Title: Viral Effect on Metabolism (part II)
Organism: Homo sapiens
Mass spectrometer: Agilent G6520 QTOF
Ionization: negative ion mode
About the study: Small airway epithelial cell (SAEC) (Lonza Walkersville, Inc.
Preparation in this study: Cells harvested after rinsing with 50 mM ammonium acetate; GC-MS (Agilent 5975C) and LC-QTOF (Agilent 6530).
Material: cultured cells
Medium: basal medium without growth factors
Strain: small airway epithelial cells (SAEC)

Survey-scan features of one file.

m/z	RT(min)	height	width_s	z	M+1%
352.090	29.80	1.8e3	91	-	-
307.023	29.85	2.3e3	113	-	-
377.191	29.85	2.1e3	74	-	-
369.109	29.85	1.9e3	13	-	-
289.118	29.87	2.0e3	28	-	-
473.286	29.88	2.9e3	59	-	-
291.104	29.92	3.4e3	132	-	-
339.034	29.92	3.2e3	311	-	-
268.151	29.92	2.7e3	51	-	-
323.205	29.92	1.8e3	20	-	-
345.089	29.93	2.0e3	43	-	-
301.076	29.95	1.8e3	47	-	-
383.128	29.98	1.8e3	8	-	-
569.221	29.98	1.7e3	40	-	-
294.990	30.02	1.9e3	8	-	-
285.259	30.02	1.8e3	14	-	-
441.120	30.03	1.9e3	70	-	-
279.133	30.05	2.0e3	9	-	-
157.086	30.07	2.0e3	38	-	-
569.214	30.07	1.8e3	9	-	-
120.035	30.08	3.9e3	156	-	-
223.029	30.08	2.1e3	20	-	-
383.123	30.10	2.1e3	22	-	-
269.243	30.13	2.7e3	10	-	-
268.154	30.13	2.2e3	14	-	-
254.076	30.15	2.0e3	153	-	-
307.163	30.17	1.9e3	19	-	-
248.062	30.20	2.9e3	63	-	-
244.989	30.20	2.4e3	145	-	-
279.139	30.20	2.0e3	8	-	-
210.920	30.22	1.9e3	17	-	-
372.114	30.23	2.1e3	11	-	-
391.240	30.25	2.2e3	141	-	-
417.266	30.25	1.8e3	45	-	-
352.087	30.27	2.1e3	7	-	-
341.028	30.27	1.8e3	38	-	-
461.292	30.28	2.9e3	45	-	-
257.049	30.30	2.9e3	135	-	-
372.111	30.33	2.2e3	75	-	-
337.231	30.33	2.1e3	23	-	-
157.088	30.33	2.1e3	15	-	-
347.185	30.35	1.8e3	24	-	-
327.016	30.35	1.7e3	24	-	-
195.039	30.37	2.3e3	51	-	-
248.064	30.38	2.6e3	9	-	-
575.272	30.40	2.0e3	33	-	-
297.242	30.40	1.9e3	65	-	-
285.198	30.43	2.3e3	12	-	-
271.229	30.45	1.8e3	25	-	-
195.044	30.48	2.2e3	10	-	-
391.237	30.48	2.0e3	10	-	-
263.104	30.50	2.2e3	25	-	-
446.275	30.52	1.9e3	93	-	-
287.225	30.53	1.7e3	53	-	-
269.246	30.57	2.8e3	6	-	-
344.989	30.62	4.5e3	7	-	-
326.190	30.62	2.0e3	49	-	-
261.125	30.63	1.9e3	12	-	-
569.217	30.63	1.9e3	106	1	40
434.290	30.65	2.3e3	27	-	-
345.090	30.65	2.0e3	95	-	-
254.026	30.68	2.2e3	26	-	-
157.087	30.70	2.0e3	23	-	-
463.290	30.72	2.0e3	16	-	-
390.251	30.73	1.9e3	53	-	-
301.075	30.73	1.9e3	21	-	-
287.102	30.75	2.5e3	141	-	-
279.133	30.75	2.0e3	9	-	-
285.262	30.75	1.8e3	42	-	-
297.033	30.75	1.7e3	22	-	-
307.162	30.78	2.2e3	57	-	-
430.979	30.80	2.5e3	27	-	-
210.918	30.80	1.8e3	157	-	-
430.248	30.82	1.8e3	56	-	-
269.244	30.87	2.9e3	10	-	-
372.112	30.87	2.5e3	148	-	-
530.968	30.87	1.7e3	85	-	-
555.206	30.90	2.0e3	13	1	42
383.123	30.92	2.1e3	22	-	-
369.104	30.92	1.9e3	91	-	-
223.029	30.93	2.4e3	35	-	-
285.199	30.97	2.4e3	11	-	-
434.287	30.97	2.1e3	24	-	-
271.229	30.97	1.9e3	7	-	-
301.078	30.97	1.7e3	17	-	-
279.136	31.00	2.0e3	16	-	-
473.284	31.02	2.3e3	13	-	-
287.222	31.02	1.8e3	17	-	-
337.228	31.03	1.8e3	8	-	-
391.091	31.05	1.8e3	9	-	-
608.382	31.05	1.8e3	8	-	-
287.048	31.07	2.1e3	157	-	-
474.277	31.08	1.7e3	68	-	-
463.292	31.12	1.9e3	34	-	-
263.047	31.13	3.1e3	43	-	-
195.040	31.13	2.1e3	31	-	-
449.285	31.13	2.1e3	76	-	-
287.102	31.15	2.9e3	41	-	-
248.060	31.17	2.7e3	7	-	-
285.256	31.17	1.7e3	16	-	-
248.063	31.23	2.7e3	23	-	-
383.127	31.25	1.9e3	7	-	-
223.030	31.27	2.2e3	6	-	-
297.033	31.27	1.9e3	20	-	-
555.213	31.28	2.0e3	27	-	-
263.044	31.35	3.1e3	5	-	-
289.120	31.37	2.1e3	80	-	-
434.287	31.37	1.9e3	40	-	-
223.029	31.38	2.2e3	37	-	-
315.251	31.42	2.2e3	128	-	-
418.255	31.43	1.8e3	8	-	-
461.292	31.45	2.5e3	45	-	-
157.087	31.48	1.8e3	57	-	-
233.155	31.50	1.7e3	135	-	-
304.172	31.53	2.0e3	40	-	-
279.142	31.55	1.8e3	29	-	-
383.123	31.57	1.9e3	24	-	-
285.260	31.57	1.8e3	13	-	-
473.286	31.60	2.5e3	105	-	-
555.205	31.60	1.7e3	11	-	-
263.048	31.65	3.3e3	26	-	-
315.248	31.65	1.7e3	8	-	-
390.246	31.67	2.0e3	19	-	-
323.210	31.67	1.9e3	31	-	-
326.189	31.68	2.2e3	76	-	-
185.155	31.68	2.1e3	64	-	-
383.126	31.72	2.1e3	32	-	-
344.990	31.73	3.0e3	14	-	-
307.165	31.73	2.2e3	32	-	-
263.106	31.77	2.1e3	9	-	-
254.025	31.77	1.9e3	69	-	-
347.177	31.78	1.9e3	10	-	-
267.231	31.78	1.8e3	23	-	-
195.044	31.80	1.9e3	5	-	-
377.189	31.82	2.2e3	90	-	-
253.219	31.83	4.3e3	374	-	-
248.062	31.83	2.7e3	24	-	-
575.274	31.83	2.0e3	123	-	-
248.060	31.85	2.6e3	26	-	-
263.100	31.85	2.0e3	14	-	-
285.265	31.87	1.9e3	7	-	-
390.250	31.87	1.8e3	46	-	-
279.135	31.90	2.1e3	14	-	-
291.103	31.92	3.0e3	22	-	-
165.022	31.92	2.7e3	11	-	-
263.049	31.93	3.1e3	17	-	-
254.077	31.93	2.0e3	79	-	-
555.211	31.95	1.9e3	22	-	-
304.172	31.97	2.2e3	55	-	-
145.034	31.97	2.0e3	21	-	-
223.028	32.00	2.1e3	18	-	-
305.143	32.02	2.0e3	36	-	-
275.219	32.05	2.7e3	9	-	-
347.180	32.07	1.8e3	9	-	-
289.075	32.10	2.7e3	109	-	-
223.032	32.12	1.8e3	7	-	-
196.998	32.13	3.6e3	28	-	-
271.228	32.13	2.2e3	117	-	-
307.023	32.17	2.4e3	85	-	-
315.252	32.20	2.2e3	24	-	-
285.198	32.22	2.4e3	31	-	-
285.260	32.22	1.9e3	58	-	-
268.151	32.23	2.7e3	103	-	-
323.208	32.23	1.9e3	17	-	-
575.269	32.23	1.8e3	19	-	-
475.299	32.25	2.1e3	78	-	-
383.121	32.25	2.0e3	5	-	-
555.205	32.25	1.9e3	13	-	-
312.994	32.28	2.2e3	8	-	-
326.188	32.33	2.2e3	30	-	-
447.275	32.35	2.7e3	98	-	-
315.250	32.35	2.1e3	9	-	-
297.243	32.35	2.1e3	118	-	-
223.027	32.35	1.9e3	14	-	-
250.059	32.35	1.8e3	5	-	-
263.046	32.37	3.6e3	19	-	-
377.186	32.37	2.1e3	15	-	-
307.164	32.42	2.1e3	42	-	-
195.042	32.43	2.0e3	18	-	-
555.217	32.43	1.8e3	19	-	-
294.991	32.45	1.9e3	23	-	-
263.108	32.47	2.0e3	8	-	-
291.099	32.48	2.5e3	12	-	-
315.252	32.50	2.0e3	13	-	-
244.988	32.52	2.2e3	217	-	-
449.288	32.52	1.8e3	8	-	-
307.163	32.53	2.2e3	27	-	-
279.138	32.55	2.1e3	24	-	-
434.285	32.57	1.9e3	85	-	-
261.128	32.58	2.4e3	88	-	-
307.023	32.58	2.2e3	70	-	-
263.101	32.58	2.1e3	21	-	-
157.086	32.62	2.0e3	55	-	-
223.029	32.63	2.0e3	16	-	-
287.102	32.65	2.7e3	93	-	-
301.076	32.65	1.8e3	36	-	-
449.283	32.67	1.8e3	67	-	-
289.117	32.68	2.0e3	7	-	-
383.124	32.72	1.9e3	29	-	-
461.291	32.73	2.2e3	47	-	-
